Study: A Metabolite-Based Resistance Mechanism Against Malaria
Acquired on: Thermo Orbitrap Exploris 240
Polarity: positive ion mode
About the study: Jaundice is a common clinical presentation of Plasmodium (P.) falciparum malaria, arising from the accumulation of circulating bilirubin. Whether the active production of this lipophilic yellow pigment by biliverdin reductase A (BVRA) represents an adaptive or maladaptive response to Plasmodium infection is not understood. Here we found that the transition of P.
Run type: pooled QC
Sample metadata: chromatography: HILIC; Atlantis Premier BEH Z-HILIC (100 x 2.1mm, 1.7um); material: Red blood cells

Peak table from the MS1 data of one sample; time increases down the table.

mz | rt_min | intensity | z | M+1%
759.2508 | 13.36 | 8.9e4 | - | -
613.1582 | 13.36 | 7.4e4 | - | -
796.1047 | 13.36 | 6.4e4 | - | -
890.0561 | 13.36 | 6.4e4 | - | -
169.0945 | 13.38 | 1.8e5 | - | -
840.7212 | 13.38 | 6.9e4 | - | -
841.7232 | 13.39 | 1.4e5 | - | -
779.4273 | 13.39 | 1.2e5 | - | -
896.4100 | 13.39 | 1.1e5 | - | -
857.3682 | 13.39 | 1.0e5 | - | -
840.4998 | 13.39 | 9.5e4 | - | -
838.9422 | 13.39 | 9.0e4 | - | -
721.4307 | 13.39 | 8.6e4 | - | -
721.3829 | 13.39 | 8.1e4 | - | -
757.6022 | 13.39 | 7.5e4 | - | -
213.0980 | 13.41 | 2.0e5 | - | -
136.1062 | 13.41 | 1.5e5 | - | -
896.7632 | 13.41 | 1.2e5 | - | -
893.1172 | 13.41 | 1.1e5 | - | -
893.4712 | 13.41 | 8.3e4 | - | -
794.7882 | 13.41 | 7.3e4 | - | -
152.1293 | 13.41 | 7.1e4 | - | -
837.9430 | 13.41 | 6.7e4 | - | -
757.4011 | 13.42 | 2.6e5 | - | -
852.4734 | 13.42 | 1.3e5 | - | -
888.0571 | 13.42 | 1.2e5 | - | -
799.2121 | 13.42 | 1.1e5 | - | -
799.5804 | 13.42 | 8.1e4 | - | -
759.5019 | 13.44 | 1.1e5 | - | -
889.8804 | 13.44 | 1.0e5 | - | -
888.1737 | 13.44 | 7.3e4 | - | -
89.0974 | 13.45 | 1.9e5 | - | -
759.4515 | 13.45 | 9.2e4 | - | -
86.0962 | 13.47 | 1.4e5 | - | -
797.4225 | 13.47 | 1.3e5 | - | -
838.7766 | 13.47 | 1.2e5 | - | -
797.4755 | 13.48 | 1.4e5 | - | -
103.1228 | 13.48 | 1.2e5 | - | -
893.1758 | 13.48 | 1.1e5 | - | -
890.3521 | 13.50 | 7.2e4 | - | -
889.8217 | 13.51 | 9.2e4 | - | -
838.6648 | 13.51 | 8.3e4 | - | -
205.1180 | 13.53 | 1.6e5 | - | -
262.1394 | 13.53 | 1.1e5 | - | -
364.0649 | 13.53 | 6.6e4 | - | -
375.3213 | 13.55 | 2.2e5 | 1 | 21
118.0860 | 13.56 | 5.0e5 | - | -
349.2077 | 13.56 | 1.1e5 | - | -
721.5261 | 13.58 | 8.0e4 | - | -
489.1140 | 13.61 | 6.0e5 | 1 | 14
243.0261 | 13.62 | 7.1e4 | - | -
337.1714 | 13.64 | 2.4e5 | 1 | 18
797.3701 | 13.64 | 1.7e5 | - | -
237.0155 | 13.64 | 7.0e4 | - | -
759.3021 | 13.67 | 1.4e5 | - | -
799.2652 | 13.67 | 1.3e5 | - | -
219.0050 | 13.67 | 8.8e4 | - | -
795.0000 | 13.67 | 7.4e4 | - | -
799.4220 | 13.69 | 1.2e5 | - | -
759.4022 | 13.69 | 1.1e5 | - | -
374.3009 | 13.69 | 9.8e4 | - | -
273.0367 | 13.69 | 9.4e4 | - | -
218.2224 | 13.69 | 9.1e4 | - | -
721.1438 | 13.70 | 1.2e5 | - | -
194.1172 | 13.72 | 3.7e5 | - | -
351.2057 | 13.72 | 3.0e5 | 1 | 15
893.4121 | 13.72 | 6.8e4 | - | -
133.0937 | 13.73 | 1.3e5 | - | -
174.1598 | 13.73 | 9.0e4 | - | -
838.7208 | 13.73 | 7.6e4 | - | -
796.7900 | 13.75 | 1.4e5 | - | -
841.7797 | 13.75 | 1.2e5 | - | -
265.1867 | 13.75 | 1.0e5 | - | -
483.1222 | 13.75 | 8.7e4 | - | -
721.0960 | 13.75 | 7.5e4 | - | -
177.0608 | 13.75 | 6.7e4 | - | -
225.1265 | 13.76 | 5.0e5 | - | -
357.2162 | 13.76 | 2.5e5 | - | -
134.0940 | 13.76 | 1.6e5 | - | -
203.2227 | 13.76 | 1.5e5 | - | -
893.1773 | 13.76 | 1.3e5 | - | -
138.1137 | 13.76 | 1.2e5 | - | -
756.4474 | 13.76 | 9.0e4 | - | -
757.6020 | 13.76 | 7.6e4 | - | -
890.0570 | 13.76 | 6.8e4 | - | -
888.3506 | 13.76 | 6.7e4 | - | -
721.2396 | 13.78 | 1.4e5 | - | -
893.1168 | 13.78 | 1.2e5 | 1 | 40
129.1385 | 13.78 | 1.1e5 | - | -
838.2190 | 13.78 | 7.2e4 | - | -
757.1009 | 13.81 | 2.7e5 | - | -
802.2612 | 13.81 | 8.5e4 | - | -
896.6444 | 13.81 | 7.3e4 | - | -
844.2740 | 13.90 | 8.8e4 | - | -
347.1668 | 13.92 | 1.3e5 | - | -
688.5471 | 13.92 | 7.6e4 | - | -
798.1060 | 13.92 | 6.7e4 | - | -
891.6471 | 13.93 | 8.8e4 | - | -
846.5535 | 13.93 | 6.8e4 | 2 | 59
802.3655 | 13.95 | 8.3e4 | - | -
849.9945 | 13.95 | 7.0e4 | - | -
505.1527 | 13.95 | 6.5e4 | - | -
335.1920 | 13.96 | 2.1e5 | - | -
898.9357 | 13.96 | 8.5e4 | - | -
798.4216 | 13.96 | 8.1e4 | - | -
891.4116 | 13.96 | 8.1e4 | - | -
374.3008 | 13.96 | 8.0e4 | - | -
857.2677 | 13.96 | 8.0e4 | - | -
842.7774 | 13.96 | 7.8e4 | - | -
799.8393 | 13.96 | 7.8e4 | - | -
838.6652 | 13.96 | 7.7e4 | - | -
721.4781 | 13.98 | 1.3e5 | - | -
798.3155 | 13.98 | 9.0e4 | - | -
796.4210 | 13.98 | 7.0e4 | - | -
837.4397 | 13.98 | 6.9e4 | - | -
800.1021 | 14.00 | 1.4e5 | - | -
891.8226 | 14.00 | 7.8e4 | - | -
891.2939 | 14.00 | 6.4e4 | - | -
794.1038 | 14.00 | 6.4e4 | - | -
799.7876 | 14.00 | 6.4e4 | - | -
447.0670 | 14.01 | 5.8e5 | 1 | 13
840.6667 | 14.01 | 1.3e5 | - | -
324.0586 | 14.01 | 1.3e5 | - | -
798.3688 | 14.01 | 1.2e5 | - | -
887.4673 | 14.01 | 1.0e5 | - | -
799.9968 | 14.01 | 8.7e4 | - | -
886.4091 | 14.01 | 7.3e4 | - | -
838.2743 | 14.01 | 7.2e4 | - | -
838.1093 | 14.03 | 1.1e5 | - | -
842.2221 | 14.03 | 9.1e4 | - | -
842.1665 | 14.03 | 8.5e4 | - | -
798.0527 | 14.03 | 8.0e4 | - | -
798.9447 | 14.03 | 6.5e4 | - | -
893.2347 | 14.04 | 1.8e5 | - | -
840.7764 | 14.04 | 9.0e4 | - | -
797.6337 | 14.04 | 6.8e4 | - | -
892.2921 | 14.06 | 1.2e5 | - | -
839.6083 | 14.06 | 1.1e5 | - | -
839.2210 | 14.06 | 8.5e4 | - | -
891.7051 | 14.06 | 8.2e4 | - | -
837.3301 | 14.06 | 8.1e4 | - | -
837.9402 | 14.06 | 7.7e4 | - | -
796.1047 | 14.06 | 7.0e4 | - | -
757.5514 | 14.07 | 1.6e5 | - | -
837.2172 | 14.07 | 8.6e4 | - | -
891.5862 | 14.07 | 8.0e4 | - | -
850.2233 | 14.07 | 7.6e4 | - | -
891.4697 | 14.07 | 7.0e4 | - | -
194.1172 | 14.09 | 3.1e5 | - | -
846.8868 | 14.09 | 1.7e5 | - | -
893.4706 | 14.09 | 1.1e5 | - | -
839.6654 | 14.09 | 9.2e4 | - | -
890.3515 | 14.09 | 8.9e4 | - | -
888.1157 | 14.10 | 9.2e4 | - | -
721.5258 | 14.10 | 7.7e4 | - | -
894.2882 | 14.10 | 7.7e4 | - | -
887.5258 | 14.10 | 7.3e4 | - | -
846.8301 | 14.12 | 1.6e5 | - | -
799.9454 | 14.12 | 1.1e5 | - | -
839.4423 | 14.12 | 1.0e5 | - | -
892.1750 | 14.12 | 9.9e4 | - | -
885.7426 | 14.12 | 9.3e4 | - | -
891.5276 | 14.12 | 9.3e4 | - | -
890.2916 | 14.12 | 8.3e4 | - | -
323.0655 | 14.12 | 7.7e4 | - | -
893.9950 | 14.12 | 7.3e4 | - | -
846.1058 | 14.12 | 7.0e4 | - | -
837.0522 | 14.12 | 6.7e4 | - | -
608.0879 | 14.13 | 3.3e5 | 1 | 18
889.9989 | 14.13 | 1.5e5 | - | -
801.5237 | 14.13 | 9.3e4 | - | -
892.2338 | 14.13 | 8.8e4 | - | -
723.1920 | 14.13 | 8.6e4 | - | -
688.5925 | 14.13 | 8.6e4 | - | -
721.5731 | 14.13 | 8.5e4 | - | -
630.0700 | 14.13 | 7.5e4 | - | -
756.6503 | 14.13 | 6.8e4 | - | -
843.0540 | 14.13 | 6.5e4 | - | -
844.6079 | 14.15 | 1.7e5 | - | -
847.1079 | 14.15 | 1.0e5 | - | -
796.0518 | 14.15 | 9.8e4 | - | -
779.7001 | 14.15 | 8.8e4 | - | -
779.5173 | 14.15 | 7.6e4 | - | -
795.5772 | 14.15 | 7.4e4 | - | -
842.0550 | 14.15 | 6.9e4 | - | -
794.9989 | 14.15 | 6.9e4 | - | -
721.2873 | 14.17 | 1.7e5 | - | -
837.9987 | 14.17 | 1.2e5 | - | -
889.5267 | 14.17 | 1.1e5 | - | -
839.7197 | 14.17 | 8.8e4 | - | -
888.3498 | 14.17 | 8.5e4 | - | -
839.2757 | 14.17 | 7.4e4 | - | -
794.7881 | 14.18 | 1.1e5 | - | -
891.7641 | 14.18 | 1.1e5 | - | -
758.4497 | 14.18 | 9.9e4 | - | -
723.2874 | 14.18 | 7.9e4 | - | -
291.1294 | 14.18 | 7.0e4 | - | -
758.3008 | 14.18 | 6.6e4 | - | -
889.1169 | 14.18 | 6.5e4 | - | -
319.1606 | 14.20 | 2.7e5 | - | -
843.2748 | 14.20 | 1.4e5 | 1 | 55
797.8955 | 14.20 | 1.4e5 | - | -
796.5266 | 14.20 | 1.1e5 | - | -
857.4686 | 14.20 | 1.1e5 | - | -
894.0540 | 14.20 | 1.0e5 | - | -
796.0000 | 14.20 | 7.6e4 | - | -
721.1919 | 14.21 | 2.2e5 | - | -
798.9973 | 14.21 | 1.5e5 | - | -
838.3309 | 14.21 | 1.2e5 | - | -
757.7017 | 14.21 | 1.0e5 | - | -
892.8786 | 14.21 | 9.0e4 | - | -
206.0549 | 14.21 | 8.0e4 | - | -
688.5016 | 14.21 | 7.1e4 | - | -
218.9838 | 14.21 | 6.7e4 | - | -
888.1736 | 14.23 | 1.6e5 | - | -
894.3491 | 14.23 | 1.0e5 | - | -
888.8199 | 14.23 | 7.8e4 | - | -
756.3974 | 14.24 | 1.3e5 | - | -
798.4744 | 14.24 | 1.3e5 | - | -
841.8887 | 14.24 | 1.2e5 | - | -
838.5535 | 14.24 | 8.4e4 | - | -
759.1509 | 14.24 | 7.6e4 | - | -
888.9400 | 14.24 | 6.5e4 | - | -
800.0500 | 14.26 | 2.0e5 | - | -
794.8935 | 14.26 | 1.3e5 | - | -
798.4212 | 14.26 | 1.2e5 | - | -
802.4192 | 14.26 | 1.1e5 | - | -
839.6655 | 14.26 | 9.5e4 | - | -
844.0009 | 14.26 | 9.2e4 | - | -
721.0489 | 14.26 | 9.1e4 | - | -
885.6342 | 14.26 | 8.3e4 | - | -
857.1677 | 14.26 | 7.1e4 | 2 | 94
756.5003 | 14.26 | 6.5e4 | - | -
843.3312 | 14.27 | 1.7e5 | - | -
375.3211 | 14.27 | 1.4e5 | - | -
893.4708 | 14.27 | 1.3e5 | - | -
798.5265 | 14.27 | 1.3e5 | - | -
721.0967 | 14.27 | 1.2e5 | - | -
839.5558 | 14.27 | 8.7e4 | - | -
892.3529 | 14.29 | 9.9e4 | - | -
837.8859 | 14.29 | 8.4e4 | 2 | 98
839.1645 | 14.30 | 1.2e5 | - | -
839.1081 | 14.30 | 1.1e5 | - | -
888.3496 | 14.30 | 1.0e5 | - | -
857.2677 | 14.30 | 1.0e5 | 2 | 75
794.9467 | 14.30 | 9.9e4 | - | -
799.8910 | 14.30 | 9.4e4 | - | -
841.9447 | 14.30 | 8.5e4 | - | -
889.0568 | 14.30 | 7.6e4 | - | -
795.2617 | 14.30 | 7.1e4 | - | -
893.8762 | 14.32 | 1.4e5 | - | -
794.7349 | 14.32 | 1.3e5 | - | -
891.8221 | 14.32 | 1.1e5 | - | -
805.6872 | 14.32 | 9.2e4 | - | -
779.6089 | 14.32 | 7.7e4 | - | -
895.4687 | 14.32 | 7.1e4 | - | -
846.6087 | 14.34 | 1.1e5 | - | -
723.3828 | 14.34 | 8.9e4 | - | -
839.4962 | 14.34 | 7.3e4 | - | -
793.8929 | 14.34 | 7.1e4 | - | -
892.0576 | 14.35 | 2.0e5 | - | -
798.1046 | 14.35 | 1.8e5 | - | -
843.3870 | 14.35 | 1.7e5 | - | -
721.4785 | 14.35 | 1.7e5 | - | -
805.4771 | 14.35 | 1.2e5 | - | -
885.4649 | 14.35 | 1.0e5 | - | -
887.2901 | 14.35 | 9.5e4 | - | -
798.8416 | 14.35 | 6.8e4 | - | -
721.3351 | 14.37 | 2.9e5 | - | -
838.0534 | 14.37 | 1.4e5 | - | -
796.4737 | 14.37 | 1.3e5 | - | -
756.5993 | 14.37 | 1.1e5 | - | -
795.5243 | 14.37 | 1.1e5 | 1 | 50
894.5241 | 14.37 | 7.8e4 | - | -
721.0487 | 14.38 | 1.2e5 | - | -
837.2199 | 14.38 | 1.0e5 | - | -
759.7012 | 14.38 | 9.3e4 | - | -
894.1716 | 14.40 | 1.3e5 | - | -
794.2091 | 14.40 | 1.2e5 | - | -
794.2607 | 14.40 | 1.2e5 | - | -
894.4664 | 14.40 | 9.1e4 | - | -
846.6632 | 14.41 | 1.6e5 | - | -
798.3165 | 14.41 | 1.3e5 | - | -
798.0533 | 14.41 | 1.2e5 | - | -
802.3654 | 14.41 | 1.1e5 | - | -
888.2923 | 14.41 | 1.1e5 | - | -
896.3490 | 14.41 | 9.4e4 | - | -
891.4679 | 14.41 | 8.0e4 | 1 | 71
895.5829 | 14.41 | 7.7e4 | - | -
845.6636 | 14.41 | 7.0e4 | - | -
896.4083 | 14.43 | 1.8e5 | - | -
688.5926 | 14.43 | 1.3e5 | - | -
891.6476 | 14.43 | 1.1e5 | - | -
718.0110 | 14.43 | 1.1e5 | - | -
687.0814 | 14.43 | 1.1e5 | - | -
889.4676 | 14.43 | 9.9e4 | - | -
261.0366 | 14.43 | 9.3e4 | - | -
887.1147 | 14.43 | 9.1e4 | - | -
849.4396 | 14.43 | 7.1e4 | - | -
887.2344 | 14.44 | 1.4e5 | - | -
842.7208 | 14.44 | 1.4e5 | 2 | 98
234.1445 | 14.44 | 1.3e5 | - | -
838.6089 | 14.44 | 1.3e5 | - | -
857.6693 | 14.44 | 9.6e4 | - | -
858.2265 | 14.44 | 8.6e4 | - | -
797.5798 | 14.46 | 1.6e5 | - | -
795.3150 | 14.46 | 1.3e5 | - | -
800.3130 | 14.46 | 1.3e5 | - | -
889.5282 | 14.46 | 1.2e5 | - | -
892.8793 | 14.46 | 1.2e5 | - | -
846.5508 | 14.46 | 9.3e4 | 2 | 154
850.1092 | 14.46 | 9.2e4 | 3 | 140
838.4396 | 14.46 | 7.0e4 | - | -
842.2771 | 14.47 | 2.4e5 | - | -
723.2872 | 14.47 | 1.5e5 | - | -
797.7890 | 14.47 | 1.1e5 | - | -
893.5272 | 14.47 | 9.6e4 | - | -
779.5175 | 14.47 | 9.1e4 | - | -
839.9997 | 14.47 | 8.5e4 | - | -
800.2612 | 14.49 | 1.3e5 | - | -
798.5265 | 14.49 | 1.1e5 | - | -
892.1748 | 14.49 | 1.1e5 | - | -
797.8421 | 14.49 | 9.8e4 | - | -
801.4694 | 14.49 | 7.8e4 | - | -
850.6703 | 14.49 | 6.4e4 | - | -
309.1652 | 14.50 | 6.2e5 | 1 | 14
887.4671 | 14.50 | 1.7e5 | - | -
799.9982 | 14.50 | 1.3e5 | - | -
800.1564 | 14.50 | 1.2e5 | - | -
794.1023 | 14.50 | 1.0e5 | - | -
839.7757 | 14.50 | 9.5e4 | - | -
886.3507 | 14.50 | 9.5e4 | - | -
850.3917 | 14.52 | 2.4e5 | - | -
841.8337 | 14.52 | 2.3e5 | - | -
798.9988 | 14.52 | 1.5e5 | - | -
888.9382 | 14.52 | 1.2e5 | - | -
842.8892 | 14.52 | 1.2e5 | - | -
894.4074 | 14.52 | 1.1e5 | - | -
757.7030 | 14.52 | 1.1e5 | - | -
844.8306 | 14.52 | 1.1e5 | - | -
842.9988 | 14.52 | 9.8e4 | - | -
836.4964 | 14.52 | 9.3e4 | 2 | 86
896.9373 | 14.52 | 8.9e4 | - | -
688.4559 | 14.52 | 7.6e4 | - | -
804.2053 | 14.52 | 6.5e4 | - | -
893.8773 | 14.54 | 1.8e5 | - | -
795.8414 | 14.54 | 1.6e5 | - | -
805.7397 | 14.54 | 1.4e5 | - | -
887.1730 | 14.54 | 1.3e5 | - | -
893.7607 | 14.54 | 1.3e5 | - | -
805.5296 | 14.54 | 1.2e5 | - | -
893.6457 | 14.54 | 9.6e4 | - | -
798.6292 | 14.54 | 9.5e4 | - | -
813.0575 | 14.54 | 9.1e4 | - | -
858.3934 | 14.54 | 7.8e4 | - | -
891.7649 | 14.55 | 2.0e5 | - | -
795.4738 | 14.55 | 1.8e5 | 1 | 39
840.1106 | 14.55 | 1.5e5 | - | -
802.5242 | 14.55 | 1.3e5 | - | -
844.7190 | 14.55 | 1.2e5 | - | -
887.3507 | 14.55 | 1.2e5 | - | -
287.0804 | 14.55 | 8.1e4 | - | -
251.1850 | 14.55 | 7.7e4 | - | -
800.3660 | 14.57 | 1.3e5 | - | -
885.4649 | 14.57 | 1.2e5 | - | -
793.9451 | 14.57 | 1.2e5 | - | -
896.7614 | 14.57 | 1.2e5 | - | -
887.2922 | 14.57 | 1.0e5 | - | -
760.1494 | 14.57 | 9.9e4 | - | -
795.6296 | 14.57 | 9.1e4 | - | -
886.2911 | 14.57 | 7.2e4 | - | -
352.2453 | 14.57 | 6.4e4 | - | -
802.4177 | 14.58 | 2.0e5 | - | -
802.2601 | 14.58 | 1.6e5 | - | -
896.2897 | 14.58 | 1.6e5 | - | -
892.2340 | 14.58 | 1.4e5 | - | -
887.5848 | 14.58 | 1.4e5 | - | -
892.2952 | 14.58 | 1.2e5 | - | -
837.8299 | 14.58 | 1.2e5 | - | -
887.7059 | 14.58 | 1.1e5 | - | -
688.5019 | 14.58 | 9.8e4 | - | -
723.1924 | 14.58 | 9.4e4 | - | -
890.1762 | 14.58 | 9.2e4 | - | -
845.7732 | 14.58 | 8.9e4 | - | -
844.9421 | 14.58 | 8.2e4 | - | -
799.6326 | 14.60 | 1.9e5 | - | -
891.6453 | 14.60 | 1.4e5 | - | -
797.6847 | 14.60 | 1.3e5 | - | -
839.7208 | 14.60 | 1.3e5 | - | -
858.1708 | 14.60 | 1.2e5 | - | -
839.5548 | 14.60 | 9.5e4 | - | -
837.0524 | 14.60 | 7.7e4 | - | -
779.7912 | 14.60 | 7.1e4 | - | -
842.1664 | 14.61 | 2.1e5 | - | -
844.0545 | 14.61 | 1.4e5 | - | -
891.3530 | 14.61 | 1.3e5 | - | -
756.4495 | 14.61 | 1.2e5 | - | -
893.5880 | 14.61 | 1.1e5 | - | -
796.6843 | 14.61 | 9.6e4 | - | -
794.8938 | 14.63 | 1.9e5 | - | -
